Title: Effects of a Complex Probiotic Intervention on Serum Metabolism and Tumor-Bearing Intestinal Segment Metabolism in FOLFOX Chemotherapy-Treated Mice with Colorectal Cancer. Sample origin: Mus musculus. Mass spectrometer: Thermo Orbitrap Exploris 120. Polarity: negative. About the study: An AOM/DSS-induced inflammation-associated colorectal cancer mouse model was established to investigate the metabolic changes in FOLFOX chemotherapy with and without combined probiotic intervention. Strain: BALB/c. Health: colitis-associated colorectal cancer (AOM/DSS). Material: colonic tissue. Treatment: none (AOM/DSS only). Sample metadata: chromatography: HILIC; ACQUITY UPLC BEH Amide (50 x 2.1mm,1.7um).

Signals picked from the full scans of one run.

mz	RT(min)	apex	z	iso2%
143.991	3.92	4.4e5	-	-
274.104	3.92	3.6e5	-	-
203.067	3.92	3.3e5	-	-
313.930	3.92	3.3e5	-	-
154.947	3.92	2.7e5	-	-
277.999	3.92	2.0e5	-	-
255.059	3.92	1.5e5	-	-
328.058	3.92	1.3e5	-	-
247.989	3.92	1.3e5	-	-
399.979	3.92	1.1e5	-	-
463.009	3.92	1.0e5	-	-
244.007	3.92	9.8e4	-	-
263.012	3.92	9.4e4	-	-
116.035	3.92	9.0e4	-	-
172.957	3.93	4.2e5	-	-
295.993	3.93	4.1e5	-	-
343.015	3.93	3.3e5	-	-
202.035	3.93	3.1e5	-	-
362.022	3.93	2.9e5	-	-
364.997	3.93	2.2e5	-	-
166.983	3.93	1.8e5	-	-
413.057	3.93	1.7e5	-	-
444.026	3.93	1.6e5	-	-
236.952	3.93	1.6e5	-	-
101.980	3.93	1.3e5	-	-
370.015	3.93	1.3e5	-	-
380.971	3.93	1.3e5	-	-
435.039	3.93	1.2e5	-	-
272.088	3.93	8.9e4	-	-
306.075	3.94	6.6e5	-	-
171.006	3.94	4.8e5	-	-
353.076	3.94	4.7e5	-	-
226.011	3.94	3.5e5	-	-
116.928	3.94	3.3e5	-	-
244.022	3.94	2.4e5	-	-
260.088	3.94	2.3e5	-	-
135.970	3.94	2.0e5	-	-
270.938	3.95	9.2e5	-	-
321.086	3.95	8.8e5	-	-
257.006	3.95	8.2e5	-	-
367.019	3.95	7.8e5	-	-
226.995	3.95	6.8e5	-	-
356.005	3.95	5.6e5	-	-
385.029	3.95	3.7e5	-	-
82.954	3.95	2.9e5	-	-
132.995	3.95	2.5e5	-	-
269.942	3.95	2.2e5	-	-
456.806	3.96	8.9e5	-	-
100.960	3.98	1.4e5	-	-
79.957	3.99	1.2e6	-	-
867.861	3.99	9.7e5	1	31
1097.848	3.99	7.2e5	1	61
925.357	3.99	6.9e5	1	41
505.854	3.99	6.1e5	-	-
860.346	3.99	5.8e5	1	-
810.364	3.99	5.6e5	-	-
916.844	3.99	5.2e5	1	49
620.847	3.99	5.0e5	-	-
850.834	3.99	4.9e5	-	-
811.361	3.99	4.7e5	-	-
198.927	3.99	4.5e5	-	-
859.348	3.99	4.3e5	-	-
294.889	3.99	4.0e5	-	-
752.868	3.99	3.6e5	-	-
390.860	3.99	3.4e5	-	-
178.912	3.99	3.3e5	-	-
1090.333	3.99	3.1e5	1	-
801.850	3.99	3.1e5	1	-
1048.866	3.99	3.1e5	-	-
1032.835	3.99	2.7e5	-	-
1146.831	3.99	2.6e5	-	-
991.368	3.99	2.5e5	1	-
1116.220	3.99	2.4e5	-	-
933.872	3.99	1.9e5	-	-
876.374	3.99	1.8e5	-	-
967.826	3.99	1.8e5	-	-
197.921	3.99	1.7e5	-	-
507.851	3.99	1.7e5	-	-
196.910	3.99	1.6e5	-	-
407.887	3.99	1.6e5	-	-
737.838	3.99	1.5e5	-	-
254.910	3.99	1.4e5	-	-
622.845	3.99	1.4e5	-	-
1043.348	3.99	1.3e5	-	-
813.839	3.99	1.2e5	-	-
982.854	4.00	7.3e5	1	63
138.970	4.00	5.8e5	-	-
1041.350	4.00	5.3e5	-	-
975.339	4.00	5.1e5	-	-
198.918	4.00	5.1e5	-	-
974.341	4.00	4.5e5	-	-
965.828	4.00	4.2e5	-	-
735.840	4.00	4.1e5	-	-
1155.344	4.00	3.3e5	1	83
925.859	4.00	2.6e5	-	-
330.891	4.00	1.9e5	-	-
238.879	4.00	1.8e5	-	-
198.973	4.00	1.7e5	-	-
95.976	4.00	1.6e5	-	-
917.347	4.00	1.6e5	-	-
312.880	4.00	1.5e5	-	-
1041.853	4.00	1.5e5	-	-
1164.860	4.00	1.2e5	-	-
869.361	4.00	1.2e5	-	-
935.871	4.00	1.1e5	-	-
637.873	4.00	1.1e5	-	-
1098.352	4.00	1.1e5	-	-
1081.824	4.00	9.7e4	-	-
156.926	4.01	5.7e5	-	-
175.936	4.01	4.2e5	-	-
176.933	4.01	3.9e5	-	-
877.375	4.01	2.0e5	-	-
985.334	4.01	2.0e5	1	-
165.931	4.01	1.7e5	-	-
253.913	4.01	1.6e5	-	-
975.842	4.01	1.2e5	-	-
356.831	4.01	1.1e5	-	-
234.903	4.01	1.1e5	-	-
862.824	4.01	9.1e4	-	-
1157.838	4.01	9.0e4	-	-
254.893	4.02	1.1e6	-	-
128.035	4.02	6.2e5	-	-
276.875	4.02	3.5e5	-	-
179.882	4.02	2.9e5	-	-
870.340	4.02	2.3e5	1	-
928.831	4.02	1.7e5	-	-
256.889	4.02	1.5e5	-	-
927.841	4.02	1.5e5	-	-
563.122	4.02	1.2e5	-	-
237.882	4.02	1.1e5	-	-
259.838	4.04	1.1e6	-	-
218.904	4.04	8.2e5	-	-
330.840	4.04	7.2e5	-	-
330.850	4.04	6.1e5	-	-
412.843	4.04	5.3e5	-	-
434.811	4.04	4.1e5	-	-
239.991	4.04	2.6e5	-	-
220.938	4.04	2.5e5	-	-
234.879	4.04	2.3e5	-	-
428.818	4.04	2.3e5	-	-
276.841	4.04	1.9e5	-	-
260.838	4.04	1.6e5	-	-
217.908	4.04	1.6e5	-	-
396.824	4.04	1.2e5	-	-
414.837	4.04	1.1e5	-	-
261.835	4.04	9.9e4	-	-
374.842	4.04	9.1e4	-	-
434.825	4.05	8.3e5	-	-
196.885	4.05	7.3e5	-	-
450.798	4.05	6.8e5	-	-
592.729	4.05	5.5e5	-	-
576.755	4.05	4.0e5	-	-
488.754	4.05	3.8e5	-	-
570.746	4.05	3.6e5	-	-
354.827	4.05	3.2e5	-	-
474.777	4.05	2.6e5	-	-
458.802	4.05	2.5e5	-	-
368.806	4.05	2.1e5	-	-
608.703	4.05	1.8e5	-	-
276.917	4.05	1.6e5	-	-
224.979	4.05	1.6e5	-	-
594.726	4.05	1.5e5	-	-
197.884	4.05	1.0e5	-	-
251.866	4.05	9.3e4	-	-
238.890	4.06	5.1e5	-	-
178.963	4.06	3.2e5	-	-
178.950	4.06	2.5e5	-	-
254.864	4.06	2.3e5	-	-
374.813	4.06	2.2e5	-	-
123.902	4.06	2.1e5	-	-
272.934	4.06	1.3e5	-	-
246.145	4.06	9.7e4	-	-
254.948	4.06	9.1e4	-	-
550.974	4.07	8.4e5	-	-
290.966	4.07	5.7e5	-	-
110.985	4.07	5.5e5	-	-
251.957	4.07	4.9e5	-	-
444.021	4.07	4.5e5	-	-
118.942	4.07	3.7e5	-	-
153.990	4.07	3.4e5	-	-
572.956	4.07	3.4e5	-	-
670.923	4.07	3.1e5	-	-
218.943	4.07	3.0e5	-	-
358.838	4.07	3.0e5	-	-
260.872	4.07	3.0e5	-	-
566.948	4.07	2.6e5	-	-
354.972	4.07	2.4e5	-	-
260.953	4.07	1.6e5	-	-
494.762	4.07	1.4e5	-	-
478.789	4.07	1.3e5	-	-
288.986	4.07	1.2e5	-	-
251.979	4.07	1.0e5	-	-
244.141	4.07	9.7e4	-	-
563.970	4.07	8.5e4	-	-
342.955	4.07	8.3e4	-	-
266.957	4.08	1.0e6	-	-
453.007	4.08	9.9e5	-	-
346.054	4.08	8.0e5	1	-
415.062	4.08	7.4e5	-	-
200.944	4.08	5.9e5	-	-
